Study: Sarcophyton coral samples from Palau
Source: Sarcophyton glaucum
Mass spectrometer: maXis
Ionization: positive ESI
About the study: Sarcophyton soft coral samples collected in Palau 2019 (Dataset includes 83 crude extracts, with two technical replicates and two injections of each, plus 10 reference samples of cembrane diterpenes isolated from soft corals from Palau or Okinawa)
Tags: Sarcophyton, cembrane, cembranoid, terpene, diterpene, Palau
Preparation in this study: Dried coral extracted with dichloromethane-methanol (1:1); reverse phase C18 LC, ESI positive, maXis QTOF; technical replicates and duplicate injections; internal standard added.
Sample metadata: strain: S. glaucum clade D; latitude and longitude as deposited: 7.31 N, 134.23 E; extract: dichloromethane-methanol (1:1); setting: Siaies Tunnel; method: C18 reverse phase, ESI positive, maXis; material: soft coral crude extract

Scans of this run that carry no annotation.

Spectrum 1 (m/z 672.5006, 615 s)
218.1342 [6]; 352.2522 [34]; 353.2538 [10]; 416.2527 [100]; 417.2572 [25]; 418.2528 [7]; 608.5016 [19]; 609.5034 [9]; 613.4788 [3]; 672.5002 [57]

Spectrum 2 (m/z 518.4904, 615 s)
82.0310 [3]; 109.0722 [3]; 119.0558 [3]; 123.0128 [4]; 135.0880 [6]; 161.1047 [4]; 250.2346 [8]; 251.2491 [7]; 262.2384 [100]; 263.2421 [20]; 280.2490 [18]; 295.1399 [4]; 299.1342 [3]; 347.1717 [3]; 459.3028 [4]; 481.2536 [3]; 502.4958 [5]; 515.3514 [8]; 515.4272 [8]; 516.3597 [5]; 516.4020 [3]

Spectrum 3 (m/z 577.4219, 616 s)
321.1715 [10]; 322.1772 [2]; 323.1853 [4]; 324.1905 [1]; 325.2023 [1]; 339.1853 [3]; 340.1888 [1]; 575.4244 [1]; 577.4219 [100]

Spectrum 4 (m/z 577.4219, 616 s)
321.1721 [12]; 322.1746 [2]; 323.1885 [3]; 324.1900 [1]; 339.1830 [3]; 340.1889 [1]; 575.4242 [1]; 575.4703 [1]; 577.4217 [100]

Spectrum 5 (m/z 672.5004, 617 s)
150.0652 [3]; 218.1324 [7]; 352.2531 [44]; 353.2549 [7]; 354.2639 [2]; 416.2531 [67]; 417.2565 [20]; 418.2521 [4]; 608.5010 [25]; 609.5013 [10]; 610.5095 [3]; 669.4841 [2]; 669.5372 [2]; 672.5015 [100]

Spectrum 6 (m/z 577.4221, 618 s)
121.0734 [1]; 193.0633 [1]; 321.1722 [11]; 322.1746 [3]; 323.1883 [5]; 324.1902 [1]; 325.1992 [1]; 327.2181 [1]; 339.1848 [3]; 340.1900 [1]; 574.4590 [1]; 575.4160 [1]; 575.4442 [1]; 577.4219 [100]

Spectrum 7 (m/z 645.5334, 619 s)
123.0886 [5]; 135.0896 [4]; 256.2492 [5]; 264.2533 [66]; 265.2597 [19]; 266.2610 [6]; 280.2509 [29]; 329.1468 [4]; 386.2327 [4]; 387.2444 [7]; 500.4797 [7]; 502.4954 [99]; 503.4984 [30]; 504.5034 [7]; 518.4883 [7]; 519.4949 [5]; 520.5066 [100]; 521.5101 [41]; 522.5146 [4]; 559.4119 [5]; 577.4188 [7]; 579.4340 [8]; 583.4613 [5]; 584.4774 [8]; 587.4594 [4]; 627.5212 [7]; 642.4838 [20]; 643.4868 [42]

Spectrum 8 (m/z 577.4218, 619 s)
105.0378 [1]; 109.0710 [2]; 119.0564 [2]; 121.0704 [1]; 145.0750 [2]; 147.0927 [3]; 157.0751 [2]; 161.1100 [2]; 163.0490 [2]; 173.1073 [2]; 177.0683 [2]; 179.0481 [2]; 193.0641 [2]; 211.0830 [2]; 253.1749 [1]; 321.1705 [13]; 322.1763 [4]; 323.1862 [11]; 325.2022 [4]; 335.2184 [2]; 339.1816 [4]; 340.1786 [2]; 535.4355 [2]; 574.4613 [4]; 574.5122 [3]; 575.2971 [2]; 575.4234 [11]; 577.4213 [100]

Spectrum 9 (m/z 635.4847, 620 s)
81.0359 [2]; 107.0549 [2]; 109.0717 [1]; 147.0909 [1]; 177.1066 [1]; 209.0611 [1]; 250.0945 [1]; 253.1241 [1]; 263.1094 [1]; 292.1763 [1]; 295.1741 [3]; 296.1921 [1]; 323.1351 [1]; 349.2624 [1]; 353.2231 [7]; 354.2300 [2]; 381.2809 [1]; 573.3989 [1]; 575.4381 [2]; 579.4338 [2]; 593.4407 [2]; 632.4066 [1]; 632.4945 [2]; 633.1494 [2]; 633.3459 [1]; 633.4127 [3]; 633.4662 [5]; 635.4872 [100]

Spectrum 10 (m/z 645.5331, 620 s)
97.0696 [5]; 135.0893 [6]; 237.0918 [5]; 256.2441 [6]; 264.2527 [66]; 265.2599 [17]; 280.2499 [30]; 281.2518 [6]; 282.2652 [6]; 327.2196 [7]; 375.2436 [6]; 387.2408 [5]; 389.2971 [7]; 500.4827 [9]; 502.4948 [100]; 503.4968 [35]; 504.4980 [8]; 518.4984 [9]; 520.5073 [83]; 521.5109 [46]; 522.5162 [15]; 579.4361 [8]; 583.4753 [6]; 587.4676 [6]; 642.4930 [31]; 643.3421 [6]; 643.4907 [29]; 645.5413 [37]

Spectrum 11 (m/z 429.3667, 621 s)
81.0336 [3]; 107.0547 [3]; 123.0148 [4]; 137.0690 [7]; 149.0707 [8]; 159.0935 [4]; 163.0878 [12]; 164.0599 [11]; 165.0678 [100]; 166.0718 [10]; 175.0883 [4]; 177.0691 [12]; 177.1039 [3]; 191.0864 [12]; 204.0926 [3]; 205.1024 [10]; 219.1187 [6]; 233.1348 [4]; 247.1509 [3]; 427.2323 [3]; 427.2952 [16]; 429.3674 [13]

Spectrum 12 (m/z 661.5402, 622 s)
93.0343 [5]; 109.0710 [4]; 123.0886 [4]; 149.1046 [4]; 175.1282 [8]; 179.1201 [9]; 239.2248 [4]; 255.1968 [5]; 279.1061 [5]; 303.2568 [10]; 304.2624 [5]; 313.2603 [23]; 314.2686 [8]; 319.1458 [4]; 331.2533 [100]; 332.2559 [23]; 345.2301 [4]; 355.1845 [4]; 405.2998 [13]; 406.2498 [4]; 421.2912 [6]; 490.3623 [5]; 567.4817 [4]; 599.4638 [5]; 658.5005 [15]; 658.5754 [6]; 659.5161 [20]; 661.5399 [70]

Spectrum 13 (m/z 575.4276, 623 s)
123.0879 [2]; 133.0743 [2]; 137.0296 [2]; 147.0901 [2]; 149.0736 [2]; 161.1096 [3]; 165.1037 [2]; 166.1069 [2]; 173.1069 [2]; 181.0585 [2]; 193.0639 [2]; 197.0585 [2]; 209.0611 [2]; 317.2332 [3]; 321.1708 [6]; 322.1742 [2]; 323.1932 [3]; 335.2484 [4]; 351.1694 [5]; 352.1737 [3]; 463.2989 [26]; 464.3003 [7]; 572.4375 [3]; 572.4994 [7]; 573.3058 [2]; 573.3544 [2]; 573.4471 [16]; 575.4272 [100]

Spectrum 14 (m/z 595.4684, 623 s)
147.0892 [7]; 193.0609 [4]; 197.0628 [4]; 200.1462 [4]; 235.1176 [5]; 237.0956 [5]; 279.1052 [4]; 295.1378 [4]; 307.1376 [5]; 310.2984 [4]; 325.2057 [5]; 339.1852 [8]; 339.2161 [12]; 340.1826 [4]; 341.2007 [6]; 343.2153 [7]; 357.2338 [4]; 437.2053 [4]; 538.4250 [4]; 539.4382 [4]; 592.4621 [4]; 592.6805 [12]; 593.2920 [4]; 593.3310 [8]; 593.4132 [8]; 593.4572 [13]; 593.6804 [8]; 595.4683 [100]

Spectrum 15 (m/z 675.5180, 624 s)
107.0557 [3]; 109.0742 [3]; 123.0151 [3]; 123.0487 [2]; 133.0745 [4]; 135.0906 [7]; 147.0922 [5]; 149.1036 [3]; 161.1066 [6]; 221.0984 [2]; 297.2437 [3]; 327.2203 [3]; 349.1941 [4]; 369.2289 [4]; 381.3451 [9]; 382.3528 [4]; 383.3613 [4]; 416.2600 [5]; 417.3069 [13]; 418.2816 [2]; 564.3507 [3]; 608.5006 [5]; 613.5464 [4]; 672.4159 [2]; 672.5079 [18]; 673.4153 [3]; 673.5466 [44]; 675.5177 [100]

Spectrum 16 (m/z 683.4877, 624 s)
165.0293 [4]; 183.0435 [2]; 237.0900 [2]; 323.2240 [3]; 327.2274 [2]; 339.2170 [7]; 340.2164 [3]; 367.2142 [16]; 368.2139 [5]; 383.2430 [9]; 384.2516 [4]; 399.2426 [31]; 400.2460 [5]; 421.2838 [5]; 427.2402 [39]; 428.2431 [8]; 429.2473 [3]; 445.2495 [3]; 446.2575 [1]; 623.4660 [10]; 624.4716 [4]; 625.4782 [2]; 627.4907 [2]; 680.5236 [3]; 681.3487 [2]; 681.5030 [8]; 681.5895 [3]; 683.4869 [100]

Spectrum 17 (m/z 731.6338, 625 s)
95.0524 [6]; 109.0718 [10]; 111.0869 [8]; 123.0877 [6]; 135.0897 [19]; 147.0925 [31]; 149.1078 [18]; 161.1090 [26]; 163.1269 [7]; 173.1108 [8]; 175.1266 [12]; 179.1204 [8]; 189.1417 [6]; 201.1462 [9]; 203.1596 [10]; 217.1799 [10]; 228.1773 [10]; 243.1961 [11]; 336.3203 [14]; 349.2636 [10]; 381.3411 [13]; 383.3599 [100]; 384.3628 [28]; 428.3709 [31]; 429.3731 [12]; 728.5684 [10]; 729.5083 [12]; 729.5688 [18]

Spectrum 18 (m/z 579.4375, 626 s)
123.0117 [2]; 320.2431 [3]; 321.1718 [5]; 323.1835 [3]; 325.2056 [5]; 327.2189 [3]; 576.4253 [5]; 576.4929 [5]; 577.2914 [2]; 577.4227 [58]; 579.4363 [100]

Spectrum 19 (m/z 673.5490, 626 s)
135.0920 [2]; 137.0390 [1]; 147.0918 [1]; 161.1091 [3]; 163.1253 [1]; 193.0620 [1]; 197.0541 [1]; 215.1590 [1]; 297.2491 [2]; 352.2558 [1]; 375.2361 [1]; 381.3453 [4]; 382.3446 [1]; 383.3660 [1]; 416.2571 [1]; 417.2479 [1]; 417.3025 [25]; 418.3038 [7]; 419.3044 [1]; 563.3608 [1]; 610.5169 [1]; 617.5024 [1]; 645.5441 [1]; 670.5031 [3]; 670.5502 [2]; 671.5178 [8]; 671.5894 [4]; 673.5419 [100]

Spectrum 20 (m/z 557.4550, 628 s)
105.0388 [53]; 109.0347 [50]; 119.0563 [53]; 121.0728 [57]; 131.0581 [44]; 133.0739 [92]; 135.0901 [42]; 145.0757 [95]; 147.0918 [74]; 149.0706 [42]; 157.0776 [66]; 159.0928 [93]; 163.0876 [45]; 169.0781 [47]; 171.0938 [55]; 173.1089 [53]; 175.0895 [46]; 183.0961 [58]; 185.1109 [65]; 187.1275 [68]; 199.1291 [48]; 209.1128 [67]; 211.1304 [46]; 223.1304 [62]; 225.1459 [73]; 265.1812 [100]; 283.1923 [92]; 538.5164 [47]

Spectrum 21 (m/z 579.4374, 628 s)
105.0412 [1]; 119.0598 [1]; 121.0713 [1]; 123.0512 [1]; 147.0890 [1]; 171.0914 [1]; 177.0642 [1]; 191.0817 [1]; 203.1253 [1]; 267.2534 [1]; 277.1268 [1]; 282.2629 [1]; 307.2498 [1]; 320.1648 [1]; 321.1525 [1]; 323.1854 [3]; 324.1884 [1]; 325.2019 [3]; 327.1791 [1]; 327.2132 [1]; 339.1839 [1]; 367.1583 [1]; 419.1897 [1]; 516.4443 [1]; 576.4109 [9]; 577.2992 [1]; 577.4206 [17]; 579.4374 [100]

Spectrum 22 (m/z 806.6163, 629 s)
803.6175 [1]; 804.6158 [1]; 806.6147 [100]

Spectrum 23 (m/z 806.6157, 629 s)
496.3210 [1]; 803.6205 [1]; 806.6148 [100]

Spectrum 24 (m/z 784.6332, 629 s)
247.2278 [4]; 259.2266 [17]; 260.2312 [5]; 276.2550 [100]; 277.2582 [23]; 294.2667 [11]; 328.3110 [17]; 329.3142 [5]; 394.3601 [6]; 406.3604 [4]; 424.3737 [17]; 425.3767 [5]; 574.5532 [3]; 586.5560 [34]; 587.5562 [15]; 588.5692 [12]; 604.5654 [19]; 605.5666 [8]; 766.6231 [14]; 767.6278 [6]

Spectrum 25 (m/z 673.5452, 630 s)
161.1088 [3]; 165.0674 [1]; 173.1116 [2]; 203.1593 [2]; 215.1591 [1]; 218.1324 [2]; 297.2435 [2]; 331.2600 [2]; 353.1443 [2]; 354.2681 [7]; 356.2804 [2]; 381.3404 [4]; 382.3537 [1]; 383.3542 [2]; 417.2590 [2]; 417.3044 [19]; 418.2710 [9]; 419.2715 [4]; 420.2708 [2]; 610.5150 [41]; 611.5156 [13]; 612.5294 [3]; 613.5383 [3]; 659.4963 [2]; 670.5146 [14]; 671.3776 [2]; 671.5352 [14]; 673.5426 [100]

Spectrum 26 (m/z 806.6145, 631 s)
376.3128 [1]; 482.3263 [1]; 499.3328 [1]; 500.3412 [1]; 738.5685 [2]; 739.5750 [1]; 803.6077 [1]; 806.6142 [100]

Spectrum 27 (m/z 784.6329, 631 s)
96.0495 [3]; 184.0526 [3]; 259.2269 [17]; 260.2290 [3]; 276.2546 [100]; 277.2567 [20]; 294.2673 [9]; 328.3098 [22]; 329.3146 [5]; 366.3278 [4]; 394.3648 [4]; 403.2774 [3]; 406.3606 [5]; 424.3721 [15]; 425.3693 [3]; 574.5557 [5]; 586.5545 [38]; 587.5592 [17]; 588.5693 [10]; 589.5741 [5]; 604.5651 [23]; 605.5672 [12]; 766.6189 [10]; 784.6296 [4]

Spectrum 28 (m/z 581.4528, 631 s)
135.0922 [1]; 181.0650 [1]; 267.2570 [1]; 282.2681 [1]; 323.1865 [2]; 325.2023 [19]; 326.2075 [4]; 327.1816 [1]; 327.2188 [2]; 578.4231 [4]; 578.5847 [1]; 578.6595 [1]; 579.3168 [1]; 579.3742 [1]; 579.4332 [7]; 581.4529 [100]

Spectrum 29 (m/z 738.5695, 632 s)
136.0472 [1]; 146.9842 [2]; 184.0533 [3]; 237.0967 [1]; 315.1821 [2]; 331.1765 [1]; 333.1943 [2]; 358.2983 [15]; 359.2995 [6]; 360.3152 [3]; 407.2742 [2]; 408.2798 [3]; 409.2856 [1]; 482.3235 [21]; 483.3250 [8]; 614.5490 [33]; 615.5505 [15]; 616.5519 [3]; 663.5301 [4]; 664.5322 [3]; 665.5385 [2]; 735.5527 [3]; 736.4893 [1]; 736.5607 [1]; 738.5695 [100]

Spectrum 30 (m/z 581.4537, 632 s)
237.0930 [1]; 282.2672 [1]; 323.1880 [2]; 324.1975 [1]; 325.2036 [16]; 326.2063 [4]; 327.1808 [1]; 327.2090 [1]; 578.4312 [1]; 578.5895 [1]; 579.2759 [1]; 579.3136 [1]; 579.3569 [1]; 579.4363 [5]; 579.5828 [1]; 579.6580 [1]; 581.4526 [100]
